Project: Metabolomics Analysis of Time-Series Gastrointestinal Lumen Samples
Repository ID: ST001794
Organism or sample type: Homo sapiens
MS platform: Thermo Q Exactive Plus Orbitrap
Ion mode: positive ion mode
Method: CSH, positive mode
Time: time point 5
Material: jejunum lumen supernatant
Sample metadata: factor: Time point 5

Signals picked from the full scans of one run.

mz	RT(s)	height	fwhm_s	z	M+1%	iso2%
817.663	375	1.2e5	8	-	-	-
214.110	375	2.6e5	16	-	-	-
346.882	375	1.4e5	9	-	-	-
131.163	376	5.6e5	2	-	-	-
569.572	376	2.0e5	4	-	-	-
237.077	376	1.1e5	7	-	-	-
214.116	376	1.6e5	9	-	-	-
214.059	376	1.1e5	3	-	-	-
422.883	376	1.0e5	13	-	-	-
810.602	376	4.0e5	5	1	47	11
816.659	376	2.0e5	7	-	-	-
878.589	376	1.9e5	5	1	47	-
130.162	376	1.3e5	5	-	-	-
302.142	376	1.1e5	5	-	-	-
498.903	376	1.1e5	9	-	-	-
568.569	377	3.8e5	7	-	-	-
140.998	377	1.1e5	4	-	-	-
214.031	377	5.8e5	3	-	-	-
838.641	378	2.7e5	7	1	50	-
196.120	379	1.1e5	15	-	-	-
196.160	380	1.7e5	7	-	-	-
178.123	380	1.2e5	4	-	-	-
291.244	380	1.1e5	2	-	-	-
214.146	381	6.4e5	3	-	-	-
450.343	381	1.0e5	2	-	-	-
550.631	381	5.2e5	5	1	46	-
130.162	381	1.3e5	3	-	-	-
196.162	382	1.7e5	7	-	-	-
833.512	382	1.6e5	5	-	-	-
294.244	382	1.3e5	9	-	-	-
685.206	383	5.7e5	4	1	68	29
341.318	383	2.0e5	11	-	-	-
236.168	383	1.9e5	21	-	-	-
579.537	383	1.2e5	5	-	-	-
832.509	383	4.3e5	5	-	-	-
142.004	383	3.9e5	20	-	-	-
449.339	383	3.8e5	7	-	-	-
900.496	383	2.4e5	5	1	52	-
814.635	383	2.3e5	6	1	59	-
350.255	383	2.1e5	9	-	-	-
214.113	383	2.0e5	7	-	-	-
383.365	383	1.4e5	6	-	-	-
422.328	383	1.3e5	7	-	-	-
822.479	383	1.3e5	5	1	64	-
665.514	383	1.1e5	3	-	-	-
968.484	384	1.2e5	5	-	-	-
359.328	384	1.1e5	5	-	-	-
469.331	384	9.8e4	4	-	-	-
588.535	384	2.5e5	5	1	42	-
140.998	384	1.1e5	8	-	-	-
198.196	385	1.3e5	8	-	-	-
566.553	385	1.7e5	4	-	-	-
416.375	385	1.0e5	4	-	-	-
213.228	386	1.7e5	6	-	-	-
196.162	386	1.4e5	4	-	-	-
214.035	387	5.7e5	4	-	-	-
414.870	388	1.3e5	8	-	-	-
214.109	388	2.7e5	9	-	-	-
595.472	388	1.1e5	6	-	-	-
592.532	388	1.0e5	2	-	-	-
610.542	389	1.5e5	3	-	-	-
524.845	389	1.2e5	16	-	-	-
140.069	389	1.0e5	6	-	-	-
631.472	389	9.8e4	4	1	41	-
430.245	389	2.7e5	29	-	-	-
615.498	390	4.2e5	4	1	44	-
424.898	390	2.2e5	86	-	-	-
773.655	390	1.0e5	4	-	-	-
158.191	391	1.6e5	14	-	-	-
173.079	391	1.8e5	25	-	-	-
198.177	392	3.2e5	15	-	-	-
214.068	392	1.9e5	8	-	-	-
259.148	392	4.8e5	223	1	17	-
200.953	392	1.1e5	8	-	-	-
187.127	392	9.9e4	8	-	-	-
636.559	393	2.9e5	5	1	49	-
657.488	393	1.7e5	5	1	65	-
243.942	393	1.0e5	4	-	-	-
641.514	393	6.9e5	5	1	48	7
196.160	393	1.7e5	26	-	-	-
122.097	393	1.1e5	12	-	-	-
258.151	394	1.7e5	27	-	-	-
288.923	394	5.5e5	259	-	-	-
196.162	394	1.8e5	6	-	-	-
142.004	395	2.5e5	2	-	-	-
196.220	395	1.1e5	32	-	-	-
214.149	395	6.7e5	11	-	-	-
852.656	396	2.3e5	7	1	66	-
239.225	396	1.9e5	28	-	-	-
422.883	396	1.2e5	5	-	-	-
830.674	396	1.2e5	6	1	72	-
198.197	397	1.3e5	4	-	-	-
214.059	398	1.1e5	14	-	-	-
676.867	398	1.0e5	8	-	-	-
199.181	398	9.9e4	15	-	-	-
587.551	399	4.7e5	5	1	49	-
610.627	399	3.4e5	4	1	46	-
666.690	399	3.2e5	4	1	53	-
336.252	399	2.4e5	35	-	-	-
644.850	399	1.0e5	2	-	-	-
214.036	399	6.5e5	2	-	-	-
548.506	399	1.3e5	4	-	-	-
304.262	399	1.1e5	8	-	-	-
214.149	400	6.2e5	2	-	-	-
652.674	400	2.7e5	5	1	53	-
556.862	400	1.4e5	7	-	-	-
214.068	400	2.4e5	15	-	-	-
569.435	400	1.6e5	4	-	-	-
342.870	400	1.0e5	10	-	-	-
217.105	401	2.3e5	30	-	-	-
553.461	401	1.6e5	4	1	24	-
498.903	401	1.5e5	18	-	-	-
214.032	401	6.6e5	8	1	13	-
803.546	401	5.1e5	26	-	-	-
641.514	401	3.2e5	4	1	43	-
346.882	402	1.4e5	11	-	-	-
131.163	403	6.6e5	2	-	-	-
218.152	403	1.1e5	5	-	-	-
447.906	404	9.8e4	7	-	-	-
252.047	404	2.1e5	26	-	-	-
178.123	404	1.4e5	3	-	-	-
214.117	404	1.2e5	9	-	-	-
158.021	404	1.1e5	4	-	-	-
198.177	404	2.8e5	5	-	-	-
676.866	404	1.3e5	8	-	-	-
456.858	404	1.2e5	7	-	-	-
128.954	404	1.1e5	6	-	-	-
398.899	405	1.6e5	22	-	-	-
214.143	405	1.2e5	4	-	-	-
158.020	405	1.1e5	2	-	-	-
278.894	405	1.7e5	30	-	-	-
724.491	405	1.7e5	4	1	32	-
679.433	405	1.7e5	4	1	55	-
180.160	406	1.3e5	3	-	-	-
717.389	406	1.3e5	4	1	70	-
478.845	406	1.3e5	5	-	-	-
227.207	406	1.0e5	3	-	-	-
196.181	406	1.7e5	12	-	-	-
210.059	406	1.5e5	5	-	-	-
354.896	406	1.4e5	4	-	-	-
142.004	407	3.8e5	27	-	-	-
804.549	407	2.2e5	16	-	-	-
530.863	407	1.5e5	5	-	-	-
448.352	407	1.3e5	3	-	-	-
213.229	408	1.5e5	4	-	-	-
214.957	408	1.5e5	7	-	-	-
490.871	408	9.8e4	6	-	-	-
214.106	408	4.6e5	93	-	-	-
813.687	408	2.4e5	7	-	-	-
534.874	408	2.3e5	22	-	-	-
196.162	409	1.4e5	4	-	-	-
170.118	409	1.2e5	2	-	-	-
814.690	409	1.6e5	4	-	-	-
124.087	409	1.1e5	6	-	-	-
787.672	411	2.9e5	6	1	51	-
158.035	411	1.3e5	13	-	-	-
214.109	411	2.9e5	21	-	-	-
196.181	411	1.8e5	7	-	-	-
198.197	411	1.3e5	4	-	-	-
943.740	412	3.3e5	8	1	74	-
214.064	412	1.5e5	8	-	-	-
214.031	413	5.5e5	5	-	-	-
356.911	413	2.8e5	150	-	-	-
297.263	413	1.4e5	2	-	-	-
1083.933	413	2.1e5	5	1	95	-
416.375	413	1.2e5	3	-	-	-
575.517	414	6.1e5	5	-	-	-
590.553	414	1.7e5	5	-	-	-
137.124	414	5.8e5	4	-	-	-
562.521	414	3.9e5	4	1	59	-
137.127	414	3.7e5	3	-	-	-
149.060	414	2.9e5	5	-	-	-
845.694	414	2.8e5	6	-	-	-
589.533	414	2.1e5	4	-	-	-
137.375	414	2.0e5	4	-	-	-
492.441	414	1.9e5	3	-	-	-
144.132	414	1.6e5	3	-	-	-
163.113	414	1.6e5	4	-	-	-
548.740	414	1.5e5	2	-	-	-
591.556	414	1.4e5	2	-	-	-
137.378	414	1.4e5	3	-	-	-
422.328	414	1.4e5	4	-	-	-
219.176	414	9.9e4	3	-	-	-
158.020	415	1.1e5	8	-	-	-
866.673	416	5.5e5	7	-	-	-
844.691	416	3.5e5	6	-	-	-
868.679	416	1.1e5	1	-	-	-
214.068	417	2.3e5	4	-	-	-
210.059	417	1.4e5	6	-	-	-
140.127	417	1.0e5	5	-	-	-
130.162	418	1.3e5	11	-	-	-
209.202	418	1.2e5	5	-	-	-
591.498	419	4.2e5	4	1	39	-
867.676	419	3.3e5	7	-	-	-
220.935	419	2.5e5	201	-	-	-
410.858	419	1.4e5	4	-	-	-
196.219	419	1.1e5	3	-	-	-
758.225	420	6.0e5	5	1	57	58
214.071	420	3.4e5	3	-	-	-
214.113	420	2.1e5	20	-	-	-
196.181	421	1.7e5	23	-	-	-
180.103	421	1.5e5	5	-	-	-
196.120	421	1.2e5	3	-	-	-
617.590	421	5.2e5	4	-	-	-
638.519	421	3.3e5	5	1	32	-
617.514	421	1.7e5	3	1	30	-
1012.823	421	1.5e5	4	1	65	-
645.622	421	1.3e5	3	-	-	-
294.244	421	1.2e5	9	-	-	-
159.027	423	1.5e5	11	-	-	-
158.020	424	1.1e5	3	-	-	-
643.530	425	3.2e5	3	1	38	-
596.600	425	2.4e5	5	1	35	-
339.346	425	9.8e4	4	-	-	-
565.588	426	4.5e5	5	1	46	-
142.997	426	2.7e5	74	-	-	-
570.544	426	2.4e5	5	1	42	-
594.584	426	1.4e5	5	-	-	-
592.526	426	1.3e5	5	-	-	-
283.265	426	2.3e5	5	-	-	-
214.064	427	1.6e5	13	-	-	-
616.566	428	1.8e5	5	-	-	-
676.866	428	1.3e5	2	-	-	-
214.146	428	6.3e5	2	-	-	-
450.359	428	2.0e5	4	-	-	-
334.237	428	1.3e5	6	-	-	-
352.247	429	1.3e5	4	-	-	-
410.858	430	1.8e5	6	-	-	-
801.687	430	1.3e5	6	-	-	-
391.300	430	1.1e5	10	-	-	-
135.102	431	6.4e5	46	1	6	-
848.662	431	1.9e5	6	1	54	-
214.958	431	1.8e5	6	-	-	-
196.162	431	1.4e5	19	-	-	-
692.837	431	9.9e4	6	-	-	-
927.729	432	2.4e5	5	-	-	-
602.862	432	1.2e5	3	-	-	-
214.145	432	5.4e5	3	-	-	-
214.151	433	3.9e5	2	-	-	-
928.732	433	1.6e5	5	-	-	-
214.068	434	1.6e5	4	-	-	-
142.004	434	3.8e5	11	-	-	-
880.688	434	2.2e5	5	-	-	-
197.168	434	1.0e5	16	-	-	-
164.137	435	1.2e5	3	-	-	-
159.027	435	1.5e5	9	-	-	-
214.034	436	7.1e5	2	-	-	-
698.257	436	1.8e5	4	-	-	-
858.706	436	1.3e5	2	-	-	-
215.106	436	1.2e5	20	-	-	-
699.258	436	1.3e5	4	-	-	-
700.256	436	9.8e4	4	-	-	-
195.187	437	1.3e5	5	-	-	-
214.031	437	5.3e5	2	-	-	-
180.103	437	1.4e5	11	-	-	-
172.134	437	1.2e5	4	-	-	-
196.220	437	1.0e5	4	-	-	-
868.687	438	1.4e5	4	1	65	-
214.147	439	7.4e5	3	-	-	-
159.027	439	1.5e5	5	-	-	-
302.142	439	1.3e5	3	-	-	-
366.374	439	1.2e5	11	-	-	-
214.061	439	1.3e5	6	-	-	-
142.004	440	3.7e5	11	-	-	-
369.352	440	1.3e5	4	-	-	-
214.151	440	4.4e5	3	-	-	-
297.263	440	1.4e5	4	-	-	-
478.846	440	1.1e5	5	-	-	-
232.115	440	1.0e5	32	-	-	-
593.600	441	5.2e5	4	1	53	-
615.582	441	3.9e5	3	1	32	-
529.463	441	3.7e5	3	1	37	-
671.525	441	2.9e5	5	1	64	-
694.601	441	2.9e5	3	1	28	-
666.569	441	2.3e5	5	1	65	-
680.705	441	2.1e5	3	1	52	-
638.658	441	1.9e5	4	1	23	-
694.720	441	1.6e5	3	-	-	-
214.068	441	1.4e5	4	-	-	-
644.850	441	9.7e4	8	-	-	-
140.998	442	1.2e5	3	-	-	-
354.896	442	1.3e5	7	-	-	-
214.144	443	4.7e5	6	-	-	-
214.113	443	2.7e5	8	-	-	-
196.160	443	1.6e5	19	-	-	-
447.906	443	1.0e5	6	-	-	-
158.020	443	1.3e5	13	-	-	-
214.034	444	7.2e5	14	-	-	-
214.064	444	2.0e5	10	-	-	-
626.351	444	1.3e5	3	-	-	-
237.077	445	1.3e5	11	-	-	-
140.997	446	1.0e5	10	-	-	-
667.530	446	1.1e5	4	-	-	-
871.576	447	1.2e5	3	-	-	-
630.582	447	1.0e5	4	-	-	-
530.862	448	1.9e5	33	-	-	-
214.144	448	5.5e5	2	-	-	-
704.619	448	2.0e5	5	-	-	-
159.027	448	1.6e5	17	-	-	-
196.180	448	1.5e5	10	-	-	-
414.870	448	1.3e5	5	-	-	-
214.068	449	1.9e5	11	-	-	-
682.637	450	9.7e4	4	-	-	-
215.106	450	1.1e5	4	-	-	-
815.703	451	2.5e5	6	1	51	-
828.695	452	9.9e4	3	-	-	-
237.077	452	1.7e5	3	-	-	-
196.181	453	1.7e5	10	-	-	-
366.374	453	1.4e5	5	-	-	-
198.197	453	1.2e5	4	-	-	-
139.123	454	7.0e5	218	-	-	-
850.677	454	2.8e5	5	1	63	-
894.704	454	9.9e4	3	-	-	-
196.222	455	1.0e5	12	-	-	-
859.646	455	6.9e5	5	1	57	22
834.243	455	2.5e5	4	1	63	22
160.032	456	9.9e4	5	-	-	-
854.690	456	1.3e5	6	1	71	-
360.325	456	1.0e5	4	-	-	-
832.244	457	3.5e5	4	1	83	-
243.943	457	1.3e5	7	-	-	-
576.537	457	1.2e5	3	-	-	-
140.998	457	1.2e5	9	-	-	-
180.160	457	1.4e5	5	-	-	-
619.530	458	7.4e5	5	1	49	13
214.031	458	5.7e5	8	-	-	-
635.503	458	1.8e5	5	1	29	-
614.574	458	1.2e5	4	-	-	-
196.119	458	1.0e5	6	-	-	-
224.201	459	2.0e5	106	-	-	-
209.202	459	1.4e5	7	-	-	-
412.855	460	1.0e5	3	-	-	-
241.223	460	1.0e5	3	-	-	-
383.365	460	1.4e5	17	-	-	-
478.845	461	1.3e5	13	-	-	-
198.197	461	1.3e5	3	-	-	-
524.845	461	1.3e5	4	-	-	-
125.987	461	1.2e5	6	-	-	-
220.168	461	1.2e5	2	-	-	-
214.113	461	2.2e5	7	-	-	-
140.127	461	9.7e4	3	-	-	-
158.035	461	1.2e5	10	-	-	-
692.837	462	1.5e5	2	-	-	-
214.062	462	1.3e5	2	-	-	-
196.120	462	1.1e5	35	-	-	-
198.178	463	3.2e5	43	-	-	-
213.229	463	1.8e5	7	-	-	-
214.957	463	1.8e5	4	-	-	-
140.998	464	1.3e5	14	-	-	-
214.033	465	7.2e5	30	-	-	-
142.004	465	4.1e5	18	-	-	-
626.351	465	1.4e5	5	-	-	-
670.614	465	3.0e5	4	1	36	-
622.616	465	1.7e5	5	1	44	-
648.632	465	1.4e5	3	1	31	-
589.519	466	1.0e5	3	-	-	-
644.598	466	4.0e5	5	1	35	-
200.193	466	1.6e5	34	-	-	-
158.020	466	1.2e5	3	-	-	-
214.145	466	6.5e5	6	-	-	-
955.760	467	1.0e5	4	-	-	-
422.328	467	1.2e5	2	-	-	-
706.634	468	1.6e5	5	1	24	-
196.181	468	1.6e5	10	-	-	-
215.106	468	1.2e5	3	-	-	-
214.065	469	1.5e5	21	-	-	-
584.560	469	1.3e5	5	-	-	-
614.553	470	3.4e5	5	1	49	-
635.483	470	3.4e5	4	1	44	-
642.585	470	3.4e5	5	1	59	-
1009.787	470	1.3e5	2	1	74	-
698.646	470	1.3e5	4	-	-	-
679.566	470	1.1e5	2	-	-	-
579.604	470	1.1e5	2	-	-	-
641.564	470	1.0e5	3	-	-	-
684.631	471	1.8e5	3	-	-	-
159.027	471	1.3e5	12	-	-	-
214.123	471	1.2e5	4	-	-	-
138.092	471	1.1e5	4	-	-	-
214.146	472	7.2e5	12	-	-	-
196.162	472	1.2e5	5	-	-	-
122.097	472	1.1e5	2	-	-	-
214.068	472	2.4e5	9	-	-	-
214.109	473	3.6e5	23	-	-	-
214.113	473	2.1e5	18	-	-	-
398.899	473	1.3e5	12	-	-	-
215.106	473	1.2e5	3	-	-	-
772.277	473	1.6e5	4	-	-	-
773.277	473	1.5e5	3	1	69	-
352.247	473	1.3e5	5	-	-	-
156.139	473	9.8e4	5	-	-	-
556.862	474	1.6e5	8	-	-	-
128.954	474	1.2e5	5	-	-	-
448.352	475	1.0e5	3	-	-	-
769.454	476	1.8e5	6	-	-	-
294.244	476	1.8e5	4	-	-	-
214.116	476	1.4e5	10	-	-	-
414.870	476	1.1e5	6	-	-	-
214.036	477	4.1e5	5	-	-	-
196.180	477	1.7e5	14	-	-	-
